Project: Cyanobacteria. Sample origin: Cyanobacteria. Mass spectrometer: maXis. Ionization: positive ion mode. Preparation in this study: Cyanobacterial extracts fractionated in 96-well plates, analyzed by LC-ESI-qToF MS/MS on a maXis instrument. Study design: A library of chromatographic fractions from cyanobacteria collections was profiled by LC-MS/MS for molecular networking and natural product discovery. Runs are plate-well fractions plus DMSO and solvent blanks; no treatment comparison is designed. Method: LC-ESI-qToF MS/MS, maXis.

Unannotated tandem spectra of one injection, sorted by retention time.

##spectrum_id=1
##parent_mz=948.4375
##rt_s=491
135.0108; 8
135.0930; 9
175.1386; 8
226.9508; 9
336.0465; 7
353.1611; 7
378.1716; 8
415.1578; 8
460.9432; 8
496.2948; 7
571.2679; 7
760.1374; 7
804.8975; 9
886.4254; 9
887.4264; 8
943.9997; 10
945.0240; 9
948.4291; 100

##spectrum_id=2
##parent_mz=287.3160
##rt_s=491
97.9916; 14
121.1006; 15
136.1091; 14
149.1274; 14
158.1173; 16
163.1466; 17
167.1413; 16
219.2099; 55
219.8983; 17
220.2187; 15
220.9384; 21
221.9304; 18
234.1366; 15
237.2192; 16
269.1482; 18
285.0950; 16
285.2849; 16
287.3140; 100

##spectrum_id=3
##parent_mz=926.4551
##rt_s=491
148.0745; 6
226.9499; 9
242.9330; 6
331.1902; 6
331.2192; 6
447.0479; 6
455.3120; 7
476.1883; 6
521.2229; 6
568.1471; 6
667.6945; 6
756.2960; 6
789.9908; 7
822.3586; 6
922.0043; 100
923.0129; 43
924.0234; 12
926.4460; 22

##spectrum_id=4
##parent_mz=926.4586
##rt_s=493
161.0915; 7
179.1086; 8
321.0982; 8
377.1928; 9
432.8555; 8
479.2371; 8
522.2646; 8
542.2915; 8
589.3455; 9
693.6169; 8
725.3407; 9
790.0681; 8
791.0077; 9
792.0249; 8
827.3322; 10
922.0107; 100
923.0049; 40
924.0202; 24

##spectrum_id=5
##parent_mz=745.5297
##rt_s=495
184.9619; 4
201.0890; 4
216.1106; 4
219.1374; 6
225.1526; 4
244.0787; 4
285.0444; 4
324.1512; 4
386.2795; 4
391.1487; 4
441.1508; 5
463.2143; 5
467.3568; 5
515.5189; 5
541.7910; 5
599.2570; 5
743.1574; 5
745.5201; 100

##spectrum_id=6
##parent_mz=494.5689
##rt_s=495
175.1147; 9
205.0593; 8
207.1364; 12
226.9509; 8
234.0785; 8
243.2834; 9
270.3237; 9
291.9263; 8
321.7582; 8
342.2804; 8
353.1309; 9
356.1553; 8
383.1996; 9
412.1621; 8
417.9559; 10
451.2693; 8
455.1544; 8
494.5627; 100

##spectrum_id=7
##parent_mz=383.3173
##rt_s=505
107.0469; 7
119.0877; 8
134.1036; 6
140.0730; 7
167.0126; 8
222.1172; 8
237.0752; 9
240.8468; 7
255.1776; 9
284.7893; 9
306.2013; 9
308.3293; 7
337.1929; 7
340.8684; 8
351.2041; 10
364.2535; 6
381.2502; 18
383.3116; 100

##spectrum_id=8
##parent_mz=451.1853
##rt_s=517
84.0688; 6
151.1025; 6
221.1633; 7
234.0271; 6
235.2403; 6
251.1973; 6
281.2339; 7
286.2523; 6
288.1511; 7
313.0193; 7
341.2471; 6
371.2534; 100
372.2570; 32
386.7730; 8
413.3449; 7
431.3485; 10
448.7665; 6
451.1797; 33

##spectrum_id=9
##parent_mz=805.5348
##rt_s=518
143.0852; 9
180.0797; 7
185.1517; 16
200.9483; 8
297.1868; 8
356.2199; 7
377.2243; 12
398.8066; 8
434.3315; 9
456.2811; 8
457.8426; 8
475.2468; 8
492.3929; 8
602.8785; 7
606.6322; 8
608.3539; 8
802.1960; 8
805.5295; 100

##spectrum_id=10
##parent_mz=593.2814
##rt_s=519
135.0851; 7
169.0664; 6
182.1071; 6
232.1041; 6
385.6549; 6
404.9828; 6
446.7288; 6
462.2245; 7
505.2603; 9
533.2525; 20
534.2575; 14
535.2758; 9
555.4123; 6
564.2317; 9
589.4080; 6
590.4326; 7
591.3653; 7
593.2762; 100

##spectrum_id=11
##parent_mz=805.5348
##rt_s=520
110.0263; 7
163.1494; 8
195.0455; 7
226.9425; 12
363.0510; 9
375.1286; 10
382.1649; 8
459.2491; 8
491.3468; 10
545.3417; 8
564.1419; 8
647.3804; 7
670.3773; 10
735.4106; 7
765.5197; 7
801.5742; 7
803.4235; 8
805.5263; 100

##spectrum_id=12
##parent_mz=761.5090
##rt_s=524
135.0803; 3
189.1291; 4
226.9495; 4
242.1552; 4
273.1825; 4
369.1088; 3
460.7939; 4
486.8676; 4
501.3978; 3
560.8658; 6
605.3876; 4
660.3717; 4
685.3978; 3
757.5333; 5
758.4982; 5
759.2949; 4
759.4943; 3
761.5004; 100

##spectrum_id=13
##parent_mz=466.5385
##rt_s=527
147.0809; 4
163.1492; 5
167.1027; 5
242.2945; 4
249.1920; 4
333.1235; 5
344.2534; 4
359.1516; 5
373.3072; 5
381.3587; 5
409.3575; 6
427.3574; 5
429.8180; 6
439.2015; 4
447.0395; 4
463.2662; 4
463.3177; 5
466.5335; 100

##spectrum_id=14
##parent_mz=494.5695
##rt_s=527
153.1003; 6
188.1014; 6
199.1214; 6
207.1366; 6
252.0875; 6
270.3151; 8
271.3173; 5
281.1271; 5
357.1517; 6
374.8083; 6
410.2336; 5
423.2828; 5
424.9028; 6
435.3064; 6
452.7762; 7
492.3083; 12
492.4143; 6
494.5635; 100

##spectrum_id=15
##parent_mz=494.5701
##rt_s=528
123.1171; 48
139.1113; 70
189.1344; 65
203.1488; 49
204.9226; 51
219.1695; 52
226.9516; 100
288.9230; 63
358.2731; 54
400.7160; 52
418.7866; 53
427.1483; 48
474.4482; 77
486.2595; 49
486.8346; 62
491.4341; 52
492.2550; 48
492.5389; 85

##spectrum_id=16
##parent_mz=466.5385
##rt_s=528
147.1170; 8
171.0957; 6
182.1498; 6
206.2181; 5
242.2815; 10
243.2866; 8
270.3215; 8
270.7175; 8
271.3204; 7
287.1989; 6
325.8013; 5
360.1931; 6
402.2951; 6
445.3409; 6
448.3867; 11
452.2044; 6
463.7776; 8
466.5329; 100

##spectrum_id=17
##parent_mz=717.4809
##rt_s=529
122.1013; 5
151.0754; 5
209.1578; 6
246.1633; 5
269.0469; 6
279.1151; 5
301.1448; 5
301.2029; 6
310.1665; 5
353.0638; 5
353.1236; 6
481.3438; 5
489.3317; 6
525.2707; 5
559.3450; 6
650.0757; 6
671.3967; 5
717.4731; 100

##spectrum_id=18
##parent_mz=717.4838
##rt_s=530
135.0850; 2
184.8807; 2
210.1464; 2
226.9515; 4
243.1690; 2
276.2138; 2
297.1799; 3
304.9735; 2
503.6732; 2
513.7546; 2
517.3470; 2
532.1078; 3
589.3948; 2
667.0627; 2
709.0865; 2
714.5301; 3
715.4708; 6
717.4744; 100

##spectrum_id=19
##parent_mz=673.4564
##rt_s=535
194.9478; 2
226.9479; 2
252.8304; 2
255.2283; 2
319.1612; 2
320.8700; 2
386.0410; 2
427.3044; 2
440.8584; 2
515.3134; 2
516.3209; 3
611.3655; 3
634.4409; 2
670.4512; 3
670.9409; 2
671.1369; 5
671.4236; 3
673.4482; 100

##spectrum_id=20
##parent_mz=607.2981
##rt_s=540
185.1527; 3
186.1547; 3
447.2186; 2
460.2185; 5
461.2290; 5
477.2263; 3
507.2338; 2
517.2509; 2
519.2408; 4
520.2513; 2
533.2501; 15
534.2552; 9
535.2679; 7
536.2621; 3
550.2605; 3
578.2369; 3
604.4302; 3
607.2897; 100

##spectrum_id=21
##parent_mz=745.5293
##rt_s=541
133.0914; 4
193.0850; 3
197.0904; 3
226.9510; 7
235.1345; 3
281.1135; 4
288.9215; 4
310.0332; 3
375.2121; 3
377.2532; 5
395.3242; 4
481.8721; 3
492.8114; 4
547.2477; 3
742.7345; 4
743.4409; 7
743.5047; 16
745.5183; 100

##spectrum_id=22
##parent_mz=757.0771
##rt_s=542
142.9997; 19
145.0964; 14
225.0276; 17
229.1215; 18
247.1308; 39
248.1333; 13
249.1507; 17
290.9870; 35
291.9931; 12
292.9834; 53
295.0733; 12
313.0914; 15
393.0167; 85
394.0186; 18
395.0135; 100
396.0189; 14
755.0726; 17
757.0692; 28

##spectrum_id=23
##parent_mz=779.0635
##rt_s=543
305.1200; 5
351.0540; 11
353.0547; 8
369.0632; 4
371.0571; 4
383.0284; 5
385.0293; 4
387.0451; 4
397.3293; 6
448.9871; 10
449.9835; 4
450.9847; 6
697.1322; 6
698.1401; 3
700.1273; 5
776.5410; 3
777.0543; 38
779.0528; 100

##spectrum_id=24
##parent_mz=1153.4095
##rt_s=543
53.8917; 5
191.0660; 5
246.1194; 5
274.1566; 5
298.9213; 5
397.3267; 15
398.3303; 7
450.9748; 5
551.3942; 5
734.4108; 5
777.0548; 40
778.0550; 23
779.0546; 100
780.0547; 32
781.0488; 78
782.0497; 23
783.0438; 12
1060.6329; 6

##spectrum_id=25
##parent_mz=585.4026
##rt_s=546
95.0860; 6
125.0925; 5
142.1581; 7
226.9541; 12
240.2202; 6
268.1272; 7
315.2200; 6
336.7034; 6
346.3093; 7
413.1448; 6
421.1847; 7
501.3215; 10
520.1339; 7
581.3530; 7
581.8906; 7
582.9136; 6
583.2904; 6
585.3966; 100

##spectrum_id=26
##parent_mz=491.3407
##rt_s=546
111.1206; 76
123.1194; 79
151.0094; 71
155.1013; 84
183.1018; 70
189.1235; 63
195.1285; 65
242.2788; 100
283.1292; 79
356.9221; 100
357.0951; 76
425.1188; 60
425.2748; 70
461.2336; 65
484.7818; 100
489.3055; 60
489.3892; 81
489.4376; 73

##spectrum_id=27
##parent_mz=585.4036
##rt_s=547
129.0700; 57
163.1134; 78
172.9646; 57
210.8680; 58
239.1510; 63
269.0370; 53
269.1611; 54
313.2690; 59
340.3760; 57
379.9226; 67
424.9095; 100
514.2817; 55
521.0646; 54
564.4575; 93
572.1622; 77
581.8856; 64
582.8173; 54
583.8989; 61

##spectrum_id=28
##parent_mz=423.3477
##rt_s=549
90.9765; 5
191.0770; 5
271.0187; 4
288.9146; 5
311.3310; 4
320.1181; 6
351.0695; 5
351.1329; 6
357.1437; 4
373.0299; 5
381.3901; 6
383.2424; 5
393.7191; 5
403.1216; 6
407.3400; 5
421.2231; 5
421.2964; 5
423.3423; 100

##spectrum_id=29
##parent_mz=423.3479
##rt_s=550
136.0929; 51
149.1346; 36
165.1609; 57
166.0752; 39
220.9320; 43
231.1406; 47
288.9244; 100
289.9204; 36
309.2069; 37
327.0382; 37
346.3205; 46
350.8871; 54
385.2088; 36
385.2439; 47
420.3234; 42
421.1521; 37
421.2383; 28

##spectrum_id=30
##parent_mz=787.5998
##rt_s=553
155.1782; 84
226.9515; 98
278.9856; 78
293.1793; 78
301.2210; 89
320.8739; 100
345.1661; 73
354.9324; 73
371.2183; 75
385.2216; 73
387.1605; 89
420.1726; 82
471.2548; 76
512.1000; 82
575.3660; 82
673.2909; 80
722.8351; 82
786.0385; 89

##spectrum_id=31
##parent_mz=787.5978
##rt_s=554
175.1465; 9
179.0981; 8
195.0702; 8
211.0415; 8
212.0923; 10
226.9520; 26
299.1900; 9
320.8702; 10
321.0414; 8
321.1234; 11
361.0359; 8
401.2900; 10
425.2503; 9
525.1751; 9
677.3764; 9
752.5406; 9
786.0521; 14
787.5899; 100

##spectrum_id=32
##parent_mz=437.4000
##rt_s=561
107.0840; 9
252.8734; 10
270.9700; 8
282.3197; 9
320.8740; 9
346.8617; 9
348.1527; 8
371.1555; 14
376.2430; 8
378.8648; 9
382.2346; 10
383.2937; 8
385.2286; 9
388.8541; 13
419.7772; 8
422.3979; 8
434.2981; 9
437.3965; 100

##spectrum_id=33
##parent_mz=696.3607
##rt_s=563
158.9580; 11
212.0634; 11
244.0541; 10
288.9251; 11
304.0773; 10
356.1107; 12
362.9444; 10
461.7426; 10
463.2791; 10
574.3544; 10
636.3290; 100
637.3365; 59
638.3411; 19
664.3219; 39
665.3333; 16
666.3250; 10
684.7307; 11
693.4551; 10

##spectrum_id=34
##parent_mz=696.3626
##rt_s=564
97.0973; 17
184.0754; 14
220.9416; 15
231.1467; 15
235.2159; 15
260.1002; 14
288.9194; 20
332.2160; 15
473.2468; 26
489.2882; 17
504.8259; 14
636.3339; 100
637.3343; 47
639.3464; 21
662.4391; 14
664.3235; 62
665.3283; 53
666.3536; 24

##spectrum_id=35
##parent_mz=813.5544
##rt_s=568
351.0560; 64
352.0610; 17
353.0533; 100
354.0605; 25
369.0640; 16
371.0599; 25
416.0067; 18
418.0055; 62
419.0075; 17
436.2827; 9
480.9572; 11
482.9656; 12
553.2563; 9
810.0346; 24
811.0214; 90
811.5342; 11
812.0254; 50
813.5452; 88

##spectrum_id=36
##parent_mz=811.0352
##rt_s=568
177.1115; 7
198.9810; 7
226.9512; 8
269.2332; 7
351.0541; 91
352.0588; 15
353.0537; 100
354.0574; 19
369.0668; 18
371.0630; 25
416.0056; 23
417.0156; 9
418.0065; 36
419.0105; 11
482.9504; 15
483.9472; 11
741.7159; 8
809.0306; 28

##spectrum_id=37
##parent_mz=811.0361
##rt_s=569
226.9473; 5
351.0556; 61
352.0575; 18
353.0540; 65
354.0581; 16
369.0688; 11
371.0646; 5
416.0064; 29
417.0055; 6
418.0057; 27
419.0117; 8
434.0165; 4
480.9554; 9
482.9542; 8
483.9530; 5
808.3848; 4
809.0262; 52
811.0260; 100

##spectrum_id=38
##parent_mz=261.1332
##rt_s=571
99.9337; 10
139.1137; 13
149.0667; 8
174.0027; 8
174.9648; 9
259.0365; 7
259.1395; 8
259.2813; 20
261.1301; 100

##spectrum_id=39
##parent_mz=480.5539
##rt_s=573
123.0487; 10
187.1254; 7
193.0380; 7
223.1327; 6
226.9450; 10
230.9257; 6
240.2602; 8
257.2768; 7
258.2673; 8
385.2243; 11
411.3143; 7
413.7921; 6
425.3281; 6
426.2438; 6
442.0836; 7
464.2859; 6
478.7798; 8
480.5473; 100

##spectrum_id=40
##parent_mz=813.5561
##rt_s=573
170.9759; 13
226.9495; 12
227.0320; 10
250.9164; 10
339.1471; 12
351.0584; 18
353.0559; 17
417.0208; 13
418.0030; 10
424.8972; 10
500.3550; 11
505.0759; 12
585.1932; 10
674.4269; 10
755.5240; 10
811.0208; 13
811.5284; 14
813.5450; 100

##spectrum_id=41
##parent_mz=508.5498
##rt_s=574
107.0839; 4
138.0663; 5
184.0860; 4
226.9461; 4
240.2681; 4
247.2009; 4
256.2605; 7
266.2826; 4
284.2990; 11
316.1215; 4
371.1669; 5
374.9004; 4
400.9072; 4
421.2254; 4
488.4341; 4
492.5528; 4
503.1009; 4
508.5469; 100

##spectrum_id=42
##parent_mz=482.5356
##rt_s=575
217.9077; 6
220.9441; 6
243.2801; 6
254.2821; 6
256.2977; 6
371.1622; 6
378.8295; 7
381.2193; 7
385.2281; 8
396.8927; 6
461.3531; 7
464.5165; 13
465.5131; 15
476.5571; 6
477.0917; 6
479.2327; 7
479.4593; 6
480.5456; 100

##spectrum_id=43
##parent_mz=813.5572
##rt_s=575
147.0301; 8
158.9617; 10
305.1730; 9
353.0603; 9
473.4862; 11
523.6025; 11
531.8362; 8
541.8004; 8
543.3765; 8
657.4692; 9
667.8843; 9
751.4377; 9
756.0656; 10
777.5243; 9
811.0720; 9
811.5322; 12
812.0244; 8
813.5479; 100

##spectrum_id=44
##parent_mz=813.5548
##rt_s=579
158.9645; 8
174.0974; 9
182.1098; 8
227.1703; 10
233.0115; 9
242.9178; 9
298.1208; 9
306.8812; 8
346.0804; 8
351.0517; 14
352.0592; 9
353.0447; 8
369.0670; 9
408.2292; 11
411.9651; 9
493.2852; 9
788.9490; 10
813.5469; 100

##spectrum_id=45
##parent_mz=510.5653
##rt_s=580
254.2759; 5
256.2616; 9
282.3165; 5
284.2939; 5
507.3308; 4
508.2215; 4
508.5471; 100
510.5598; 60

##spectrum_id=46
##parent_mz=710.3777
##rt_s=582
158.9595; 6
294.9406; 7
390.1938; 6
430.9208; 6
461.2686; 10
473.2362; 7
494.5678; 8
505.8598; 7
517.2666; 10
608.3364; 8
636.3322; 82
637.3381; 34
638.3440; 14
639.3190; 8
664.3270; 42
665.3245; 28
666.3390; 8
710.3688; 100

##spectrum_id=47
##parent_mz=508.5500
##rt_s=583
184.8919; 4
226.9470; 5
242.2792; 4
254.2777; 4
256.2648; 7
284.2906; 5
285.1357; 4
306.8951; 4
313.3013; 5
313.3365; 4
428.8906; 4
431.2885; 4
439.1525; 4
478.4019; 4
485.2647; 4
489.1083; 4
505.5107; 4
508.5440; 100

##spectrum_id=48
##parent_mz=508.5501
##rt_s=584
139.1092; 4
256.2597; 8
257.2707; 4
268.8092; 3
284.2940; 5
288.9222; 3
306.8916; 5
371.1648; 5
386.2649; 4
410.4762; 4
420.3267; 3
428.3923; 3
431.3383; 3
465.1880; 4
492.5503; 4
505.8063; 3
506.3350; 5
508.5438; 100

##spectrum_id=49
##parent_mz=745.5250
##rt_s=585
200.9512; 10
212.1101; 9
235.1267; 13
269.9557; 10
271.9671; 11
284.8100; 10
341.3284; 10
349.1081; 11
387.2473; 10
461.3286; 9
472.9069; 18
476.4062; 9
494.5611; 10
504.3930; 12
540.8710; 9
620.9059; 13
743.5106; 59
745.5198; 100

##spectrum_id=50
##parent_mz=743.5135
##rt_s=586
109.1013; 7
213.9864; 6
226.9533; 12
235.1337; 5
272.0785; 6
371.1841; 5
403.9660; 6
409.1866; 7
450.8096; 6
469.8910; 6
475.9282; 6
505.3227; 7
608.7761; 6
633.6403; 5
706.5452; 7
708.4614; 7
725.4974; 9
743.5040; 100

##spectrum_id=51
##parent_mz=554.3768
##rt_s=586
160.9074; 10
226.9471; 7
232.1283; 8
254.2504; 7
268.3003; 6
340.3460; 8
415.8519; 6
429.1708; 7
488.8705; 7
492.5692; 11
508.5526; 7
517.4738; 6
518.3433; 7
550.9233; 8
551.3671; 6
551.6211; 6
552.3804; 15
554.3715; 100

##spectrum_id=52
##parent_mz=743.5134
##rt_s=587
150.0719; 2
186.0952; 2
235.1289; 3
242.9238; 2
252.8750; 3
302.2132; 3
422.1659; 2
469.9252; 2
491.2316; 2
543.1498; 2
655.8380; 3
672.3206; 2
684.9809; 3
725.4879; 2
739.4792; 3
741.4234; 3
741.4675; 3
743.5045; 100

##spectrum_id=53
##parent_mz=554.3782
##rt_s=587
173.1559; 9
199.1186; 9
208.9422; 9
236.2150; 9
266.1919; 10
272.1900; 10
420.8736; 10
476.0408; 9
493.2759; 9
508.5475; 13
524.3489; 11
543.3956; 10
543.8782; 18
544.3471; 10
551.3607; 11
551.6241; 15
552.4001; 15
554.3715; 100

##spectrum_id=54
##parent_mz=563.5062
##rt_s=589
99.9796; 5
158.9626; 11
220.9342; 5
226.9487; 15
283.2837; 5
288.9131; 8
335.6967; 5
362.9256; 17
422.3624; 5
428.9441; 5
430.9088; 6
532.3609; 5
532.8643; 10
533.3619; 9
533.8395; 5
561.4030; 7
561.5974; 7
563.4988; 100

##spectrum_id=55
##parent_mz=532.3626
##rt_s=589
158.9619; 14
162.9943; 11
226.9516; 8
292.8968; 9
341.3392; 8
361.2973; 12
412.2034; 10
441.3482; 9
499.2924; 9
499.4258; 8
513.3893; 8
521.3636; 11
522.3610; 9
529.3687; 12
529.8242; 9
530.3715; 22
530.5246; 31
532.3550; 100

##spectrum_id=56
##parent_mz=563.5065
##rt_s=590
186.1334; 5
220.9327; 4
226.9473; 8
235.1246; 5
236.2305; 6
237.1605; 5
239.0899; 5
294.9362; 5
349.2084; 4
362.9234; 10
376.2356; 5
420.2343; 4
430.9201; 9
512.5691; 6
532.3702; 12
560.4500; 11
561.3879; 6
563.4991; 100

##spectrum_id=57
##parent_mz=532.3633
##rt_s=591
158.9695; 7
226.9637; 8
235.1368; 7
239.2746; 7
243.9455; 7
329.2438; 11
398.9379; 7
444.3595; 9
464.4626; 7
495.2275; 9
511.7359; 8
512.8145; 9
514.4722; 8
529.3724; 8
530.3632; 7
530.4078; 15
530.5241; 30
532.3554; 100

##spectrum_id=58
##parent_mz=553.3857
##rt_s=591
114.1324; 8
191.9064; 7
240.2699; 7
249.9878; 8
263.2553; 8
269.2302; 8
294.2437; 7
312.3298; 10
322.3482; 8
326.3129; 8
492.5545; 15
508.5414; 8
527.9935; 9
542.8906; 9
550.6262; 33
550.8965; 9
551.8347; 8
553.3801; 100

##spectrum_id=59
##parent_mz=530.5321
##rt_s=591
91.0526; 76
156.1467; 84
210.1245; 100
216.0642; 68
265.1639; 63
266.2798; 67
276.1577; 70
276.2106; 67
380.2842; 89
395.2223; 67
400.2905; 71
475.3250; 62
496.3087; 89
496.8231; 86
521.3646; 67
521.8700; 81
527.4312; 70
528.5831; 70

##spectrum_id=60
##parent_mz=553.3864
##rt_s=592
115.9638; 6
158.9644; 14
179.0876; 6
184.8809; 6
185.1300; 5
262.2525; 5
336.7986; 7
340.3590; 10
430.1689; 6
449.2220; 7
482.3097; 7
492.5530; 6
516.2609; 7
525.3396; 5
542.3848; 6
550.6301; 16
551.8390; 5
553.3811; 100

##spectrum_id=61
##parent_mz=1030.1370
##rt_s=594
95.0880; 10
181.1174; 12
226.9469; 17
245.1124; 10
266.1368; 10
270.9832; 9
296.9398; 14
333.1709; 13
427.2475; 12
450.8264; 12
522.5963; 100
523.5990; 33
524.6088; 12
527.3533; 10
606.3234; 9
639.9981; 10
664.6285; 10
962.6091; 10

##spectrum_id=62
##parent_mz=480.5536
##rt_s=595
155.1015; 13
226.2444; 8
240.2699; 8
242.2730; 11
254.1966; 9
254.2843; 22
277.2170; 8
282.3500; 12
299.2007; 8
321.2094; 10
458.2729; 11
464.5155; 12
478.4872; 6
480.5510; 100

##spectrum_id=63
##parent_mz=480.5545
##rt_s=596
155.0866; 4
173.1375; 3
191.1433; 3
254.2821; 4
254.8028; 3
330.8718; 3
372.1662; 3
377.2860; 3
411.3349; 3
413.2763; 3
416.1115; 4
440.1447; 3
460.4992; 3
477.4009; 3
478.3157; 7
478.4926; 4
478.7847; 3
480.5495; 100

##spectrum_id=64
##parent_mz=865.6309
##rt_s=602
226.9519; 10
263.2879; 9
273.1140; 9
288.9258; 11
291.1831; 8
301.1665; 9
329.2310; 9
361.0747; 9
361.1050; 12
371.1617; 9
388.8535; 11
401.0997; 9
431.1072; 11
506.5052; 9
592.8087; 8
717.5708; 9
820.3929; 9
865.6249; 100

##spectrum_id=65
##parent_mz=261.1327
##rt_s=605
102.8575; 36
103.9523; 28
135.1151; 31
142.1820; 30
154.9677; 33
202.8797; 41
232.0252; 35
233.1604; 48
242.0903; 38
259.0871; 31
259.1133; 19
259.1531; 31
259.1896; 30
259.2790; 100

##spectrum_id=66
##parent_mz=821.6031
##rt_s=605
114.0835; 58
226.9537; 100
227.9569; 78
243.9393; 61
264.1634; 58
277.1375; 57
310.3036; 64
313.1075; 60
388.8504; 76
433.3823; 57
465.0846; 67
498.8301; 72
546.8763; 65
592.8157; 60
614.4855; 67
714.7541; 58
715.4975; 61
785.5483; 65

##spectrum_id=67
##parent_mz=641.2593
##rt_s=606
170.0198; 9
260.1323; 10
283.2560; 19
305.1367; 10
378.9099; 11
442.8753; 9
447.1869; 10
475.2509; 11
481.1787; 16
494.1869; 12
498.5320; 9
532.2346; 10
540.0652; 10
567.2100; 29
569.2234; 34
595.2132; 11
623.2703; 10
641.2528; 100

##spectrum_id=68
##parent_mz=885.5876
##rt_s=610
226.9479; 11
270.9768; 6
271.0620; 7
413.2631; 40
414.2678; 10
415.2708; 6
434.0912; 7
434.2281; 6
439.2313; 6
494.5657; 55
495.2953; 100
495.3589; 8
495.5701; 18
496.3051; 31
496.5631; 8
497.3047; 13
580.8265; 6
821.3615; 7

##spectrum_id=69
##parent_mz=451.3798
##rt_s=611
191.0664; 5
217.1245; 4
306.8954; 5
329.7941; 6
351.1933; 4
371.1612; 4
383.3017; 4
408.4181; 5
413.2650; 22
414.2668; 8
448.2610; 4
449.1632; 4
451.3738; 100

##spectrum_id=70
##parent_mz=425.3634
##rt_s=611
137.0559; 9
218.9170; 9
288.9153; 9
289.0946; 10
295.1969; 7
343.2354; 9
358.2097; 9
359.2090; 8
385.1882; 8
391.3582; 8
393.3766; 8
401.0035; 11
422.3215; 8
422.4074; 8
425.3588; 100

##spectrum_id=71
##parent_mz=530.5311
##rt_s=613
154.9654; 11
173.0985; 10
186.1226; 9
192.0664; 11
226.9489; 16
256.9679; 8
326.9958; 8
365.0486; 9
414.7856; 8
475.0391; 10
496.8368; 8
521.3658; 12
527.2900; 9
527.3859; 8
527.4408; 10
528.5062; 8
528.5444; 9
530.5288; 100

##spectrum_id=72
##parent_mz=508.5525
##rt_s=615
102.0899; 3
175.9720; 3
222.0908; 3
226.9476; 4
234.0729; 3
256.2635; 15
257.2676; 5
282.3111; 4
284.2908; 5
284.3296; 3
364.3907; 4
384.3310; 3
388.8426; 3
419.8264; 3
439.1543; 5
490.5352; 4
506.3477; 3
508.5455; 100

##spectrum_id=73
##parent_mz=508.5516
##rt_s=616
166.1601; 2
200.2014; 2
200.9596; 3
226.9512; 6
254.2812; 3
256.2639; 4
282.3121; 4
284.2971; 4
326.3516; 3
352.7914; 3
366.1137; 3
371.1586; 5
375.8149; 3
414.7731; 2
492.5426; 5
493.5439; 3
505.3272; 3
508.5475; 100

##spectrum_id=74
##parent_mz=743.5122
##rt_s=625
158.9645; 7
202.9848; 4
226.9477; 5
227.9511; 4
235.1339; 4
253.0969; 4
268.8485; 4
430.9135; 7
472.9039; 7
474.8179; 4
494.5549; 6
604.5367; 4
605.3624; 6
608.8995; 5
741.2157; 4
741.4885; 4
741.5509; 5
743.5052; 100
